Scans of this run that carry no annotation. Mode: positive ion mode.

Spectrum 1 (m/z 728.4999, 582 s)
184.8862	2
361.2471	3
371.1599	3
401.2252	4
467.3642	2
639.4603	3
685.4402	6
724.9700	4
725.4848	10
726.4960	5
728.4981	100

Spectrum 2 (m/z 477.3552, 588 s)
181.0865	5
184.8908	9
305.1304	5
306.1312	7
361.1921	13
362.2010	13
475.3287	6
475.4252	5
477.3567	100

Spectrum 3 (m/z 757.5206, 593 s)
284.8116	5
755.4540	4
755.5088	6
755.5556	4
757.5182	100

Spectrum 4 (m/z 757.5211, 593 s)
80.9494	1
140.0690	2
242.8498	2
755.4580	2
755.5180	2
757.5185	100

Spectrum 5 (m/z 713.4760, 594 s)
155.1072	7
163.1126	5
211.0959	8
284.8136	8
623.4810	9
690.4643	7
711.4620	6
711.5137	7
713.4763	100

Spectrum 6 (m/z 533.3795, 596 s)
181.0851	3
184.8899	6
244.8478	3
249.1170	6
282.2791	6
531.3760	16
533.3815	100

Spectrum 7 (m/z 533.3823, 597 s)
80.9498	3
90.9787	4
121.0641	4
184.8901	5
209.0807	3
219.0979	3
221.1159	4
226.9538	4
242.8469	5
282.2808	5
530.3710	3
530.4038	3
531.3792	12
531.4448	6
533.3804	100

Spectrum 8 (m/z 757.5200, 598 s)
153.0902	1
184.8944	2
284.8175	1
336.1780	1
337.1629	1
699.4538	1
755.4396	1
755.5232	2
757.5191	100

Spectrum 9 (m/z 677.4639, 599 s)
107.9667	4
184.8878	4
195.1006	4
200.9540	3
284.8146	7
286.1799	3
417.2179	3
421.2230	9
446.7077	3
467.3753	4
489.3625	6
490.3634	3
505.3441	6
506.3643	4
518.4056	3
674.4862	7
675.4811	10
677.4611	100

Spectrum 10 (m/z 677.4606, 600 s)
123.0434	3
123.0787	3
195.1002	4
284.8163	4
421.2193	10
489.3667	4
505.3559	5
549.3805	3
674.4689	5
675.3846	3
675.4811	15
677.4625	100

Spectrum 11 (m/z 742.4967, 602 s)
107.9679	5
140.0655	5
177.0901	4
181.0839	4
237.1121	5
739.5222	6
742.4942	100

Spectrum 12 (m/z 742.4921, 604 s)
184.8867	7
342.7686	6
739.5070	7
742.4971	100

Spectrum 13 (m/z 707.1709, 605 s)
184.8905	1
223.0634	3
224.0690	1
225.0457	2
266.9993	1
283.1211	1
285.0132	2
286.0053	1
286.9991	1
299.0611	1
301.0636	1
355.0706	4
356.0712	2
357.0677	5
358.0650	2
359.0286	1
361.0273	2
362.0304	1
371.1012	1
373.0988	2
431.0901	2
432.0839	2
703.4646	1
703.5146	1
704.5082	1
705.4496	2
705.4905	2
707.1701	100

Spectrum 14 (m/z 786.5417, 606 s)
184.8893	2
284.8200	3
784.4798	2
784.5396	3
786.5403	100

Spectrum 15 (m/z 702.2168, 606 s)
149.0445	14
208.0345	5
223.0630	39
224.0632	9
225.0445	11
239.0944	7
266.9997	15
281.0535	14
285.0090	28
287.0081	7
297.0853	8
299.0604	42
300.0633	22
301.0607	6
341.0179	11
342.0130	6
355.0715	100
356.0706	21
357.0704	19
359.0276	40
360.0302	9
371.1046	28
372.1036	10
373.0971	8
429.0897	21
430.0906	9
699.4832	11
700.4902	7

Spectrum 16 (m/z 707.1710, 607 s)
149.0421	1
161.0955	1
177.0860	1
184.8895	1
223.0656	1
224.0673	1
225.0635	2
225.1089	1
265.1388	1
284.8141	1
285.0078	2
286.0071	1
287.0118	2
299.0593	2
300.0658	2
301.0599	1
355.0667	3
356.0714	6
357.0728	4
358.0697	1
359.0299	2
361.0262	3
362.0245	1
429.0921	1
431.0931	1
704.4622	2
705.4826	5
707.1700	100

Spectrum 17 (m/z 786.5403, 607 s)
117.0880	1
123.0427	1
284.8058	1
735.9882	1
783.5081	1
783.5854	2
786.5386	100

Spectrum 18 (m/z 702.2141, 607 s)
137.0571	8
167.0553	8
223.0634	42
224.0655	7
225.0440	19
251.1261	7
266.9995	11
281.0491	19
282.0516	8
285.0072	24
297.0843	10
299.0610	51
301.0569	7
341.0195	26
355.0685	100
356.0714	32
357.0702	25
359.0312	41
360.0336	17
371.1006	41
373.0972	8
419.2373	10
429.0864	15
430.0891	8
431.0899	7
699.4746	20
699.9778	10
700.4810	11

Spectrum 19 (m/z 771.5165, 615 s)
117.0906	5
123.0776	6
256.8260	6
325.1640	5
389.2581	8
447.2919	5
771.5148	100

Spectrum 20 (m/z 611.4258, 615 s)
107.9665	9
184.8922	6
237.1079	6
283.2611	6
608.7101	4
609.3253	5
609.3881	5
611.4242	100

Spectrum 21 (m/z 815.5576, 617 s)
107.9666	3
117.9608	3
284.8127	3
647.4633	3
813.3701	3
815.5625	100

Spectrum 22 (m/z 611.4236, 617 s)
140.0688	5
184.8892	7
283.2563	8
284.8175	6
609.3340	6
609.4178	7
611.4227	100

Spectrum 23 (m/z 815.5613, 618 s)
117.0887	1
157.1028	1
184.0765	2
186.1245	1
284.8125	2
593.4412	1
813.5544	3
813.6143	2
814.0569	1
815.5613	100

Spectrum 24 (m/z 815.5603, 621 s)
81.0294	1
90.9768	1
181.0840	1
184.8875	1
242.8472	1
284.8110	1
342.7752	1
505.3318	1
796.5347	1
814.0363	1
815.5610	100

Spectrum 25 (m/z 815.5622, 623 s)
186.1231	1
284.8138	1
319.1497	1
546.6317	1
563.3702	1
621.4291	1
728.5020	1
813.5686	1
815.5605	100

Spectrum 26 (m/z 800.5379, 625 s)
107.9678	5
117.0918	8
123.0400	6
233.1735	5
284.8118	10
313.2026	5
389.2527	6
563.3820	5
622.4306	5
737.5082	5
800.5427	100

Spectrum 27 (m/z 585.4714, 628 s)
80.9494	4
181.0872	5
184.8864	5
237.1124	4
284.8113	5
317.1726	8
326.3052	5
411.3607	30
412.3635	8
475.1852	4
531.2442	5
582.3693	4
583.3207	5
583.4516	8
585.4724	100

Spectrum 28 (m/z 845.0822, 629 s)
163.0740	4
191.1042	3
563.3891	3
845.0842	100

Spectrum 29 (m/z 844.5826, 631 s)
190.8994	1
271.1205	1
563.3800	1
679.4386	1
841.5919	1
844.5810	100

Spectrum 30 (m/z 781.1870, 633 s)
149.0418	2
223.0651	2
224.0664	2
281.0499	2
283.0519	3
284.8179	2
286.0057	2
287.0095	2
295.1176	2
299.0610	3
301.0583	3
342.7779	2
355.0742	5
356.0699	4
357.0695	9
358.0711	2
359.0218	5
360.0198	2
361.0217	2
371.1106	2
373.0805	2
373.1117	2
429.0904	3
431.0832	2
778.5283	2
778.6090	2
779.5278	3
781.1880	100

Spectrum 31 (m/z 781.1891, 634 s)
107.9713	1
167.0575	1
223.0626	6
224.0630	1
225.0415	1
225.0621	2
249.1169	1
263.1242	1
281.0517	2
283.0451	2
285.0092	2
299.0622	4
301.0580	3
355.0722	8
356.0739	5
357.0687	9
358.0665	3
359.0276	3
360.0270	4
361.0304	2
371.1006	2
372.1007	2
373.1053	2
374.1057	2
431.0844	2
779.4635	1
779.5141	2
781.1888	100

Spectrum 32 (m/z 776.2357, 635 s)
149.0449	7
167.0555	7
223.0637	39
224.0661	6
225.0407	16
267.0001	12
281.0487	19
285.0096	15
297.0792	16
299.0625	38
300.0613	16
301.0606	8
341.0190	21
343.0127	5
355.0721	100
356.0698	31
357.0678	21
358.0715	6
359.0285	26
360.0264	13
361.0246	9
371.1007	28
372.1006	9
429.0872	24
430.0861	11
445.1210	15
446.1190	7
773.5324	5

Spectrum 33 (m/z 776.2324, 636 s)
73.0471	7
147.0654	8
149.0441	9
223.0639	35
224.0553	8
225.0390	13
266.9997	10
281.0500	28
285.0112	15
286.0113	10
297.0802	13
299.0620	44
300.0605	10
341.0187	16
342.0226	9
355.0695	100
356.0724	49
357.0628	22
359.0261	40
360.0325	13
361.0284	9
371.1004	27
372.1048	18
373.0959	9
429.0932	31
430.0852	16
607.4567	6
773.5256	12

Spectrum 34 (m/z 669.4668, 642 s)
123.0410	11
181.0867	6
277.1434	5
284.8154	9
311.2912	18
333.1682	5
666.6315	7
667.4202	10
669.4667	100

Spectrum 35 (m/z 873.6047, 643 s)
267.1228	3
871.6342	2
873.6008	100

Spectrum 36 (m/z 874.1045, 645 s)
267.1186	3
357.1533	2
872.5881	10
874.1046	100

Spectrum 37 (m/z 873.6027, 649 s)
99.0797	1
621.4188	2
853.6198	1
873.6016	100

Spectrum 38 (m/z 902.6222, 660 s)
901.6179	6
902.1144	9
902.6234	100

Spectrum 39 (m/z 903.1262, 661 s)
181.0842	2
481.2180	2
563.3733	2
901.6034	7
903.1273	100

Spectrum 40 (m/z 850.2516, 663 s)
149.0441	7
223.0631	22
224.0596	6
225.0444	8
239.0939	6
267.0009	8
281.0526	13
285.0086	15
297.0839	10
299.0610	38
300.0586	8
301.0558	7
341.0162	14
355.0702	100
356.0722	44
357.0678	18
359.0306	43
360.0316	10
361.0277	6
371.1023	39
372.1007	15
373.0998	9
429.0905	24
430.0895	9
431.0851	7
445.1207	9
446.1231	6
504.1112	5

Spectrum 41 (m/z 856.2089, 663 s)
190.8987	5
223.0654	6
282.0475	4
283.1152	5
285.0108	9
299.0579	6
300.0629	5
301.0584	6
355.0709	24
356.0712	12
357.0671	21
359.0322	4
359.0577	5
372.1133	4
373.0960	10
374.0899	5
375.0121	4
430.0949	5
431.0800	7
856.2077	100

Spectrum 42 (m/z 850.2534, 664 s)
123.0421	8
149.0438	5
167.0557	5
207.0350	6
221.0851	5
223.0636	24
225.0432	7
281.0547	20
285.0057	14
285.1297	5
297.0829	15
299.0610	23
341.0200	14
342.0170	10
355.0700	100
356.0681	38
357.0704	19
359.0300	32
360.0284	11
361.0202	8
371.1008	32
372.1002	9
373.0991	10
429.0902	13
430.0908	13
431.0861	5
445.1184	8
446.1288	6

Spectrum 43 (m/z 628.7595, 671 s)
123.0427	7
153.0514	3
163.0753	3
180.0739	3
190.9047	4
193.0829	3
197.0788	5
211.0906	4
217.1020	3
255.1171	3
267.1226	3
295.1498	4
305.1976	3
347.2326	4
625.3210	5
628.7615	100

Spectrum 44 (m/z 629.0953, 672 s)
123.0378	3
177.0912	2
197.0813	2
209.0811	3
223.0945	3
267.1227	2
293.1330	2
295.1133	2
325.1587	2
329.1531	2
514.2626	2
626.3814	2
627.3168	2
627.5389	3
629.0923	100

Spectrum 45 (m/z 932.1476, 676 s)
930.6264	3
932.1509	100

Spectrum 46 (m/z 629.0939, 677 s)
64.9805	1
82.9463	1
107.9716	1
123.0425	2
209.0792	1
237.1081	2
267.1251	1
293.1280	1
295.1402	1
297.1621	1
381.1942	1
626.4008	1
627.4153	1
627.5410	1
629.0933	100

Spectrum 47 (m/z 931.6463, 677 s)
237.1050	3
931.6476	100

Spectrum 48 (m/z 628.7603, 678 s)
121.0635	1
123.0425	2
137.0565	2
165.0527	1
181.0836	2
193.0844	1
195.0958	1
223.0932	1
237.1078	1
253.1415	1
269.1371	1
295.1507	1
323.1458	1
341.1603	1
417.3723	1
621.4119	1
625.2843	1
625.3951	2
626.3967	2
628.7601	100

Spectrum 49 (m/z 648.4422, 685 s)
123.0392	3
197.0791	3
237.1124	3
253.1124	3
267.1201	3
279.1195	2
283.1195	3
291.1531	4
293.1445	4
365.1980	3
370.1901	3
421.2393	3
645.5264	4
646.7800	2
648.4427	100

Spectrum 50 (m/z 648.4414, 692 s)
64.9777	1
123.0426	1
137.0578	1
139.0724	1
237.1068	1
249.1125	1
267.1230	1
271.1142	1
311.1576	1
380.2460	1
409.2657	1
645.5022	1
645.5526	1
646.5087	1
648.4404	100

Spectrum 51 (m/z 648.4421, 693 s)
80.9473	1
90.9771	1
107.9666	1
123.0407	1
132.9867	1
179.0700	1
181.0827	1
195.0980	1
197.0791	1
209.0804	1
216.9202	1
217.1152	1
233.1736	1
235.1302	1
267.1213	1
311.1429	1
438.2885	1
645.2971	1
645.4867	1
646.5483	1
646.7964	1
648.4417	100

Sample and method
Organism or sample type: Homo sapiens
Acquired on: maXis
Study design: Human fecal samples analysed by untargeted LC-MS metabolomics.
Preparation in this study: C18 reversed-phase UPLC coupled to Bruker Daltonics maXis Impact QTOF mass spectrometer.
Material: feces
Method: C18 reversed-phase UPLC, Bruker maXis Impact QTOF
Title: ONR - Human- QTOF
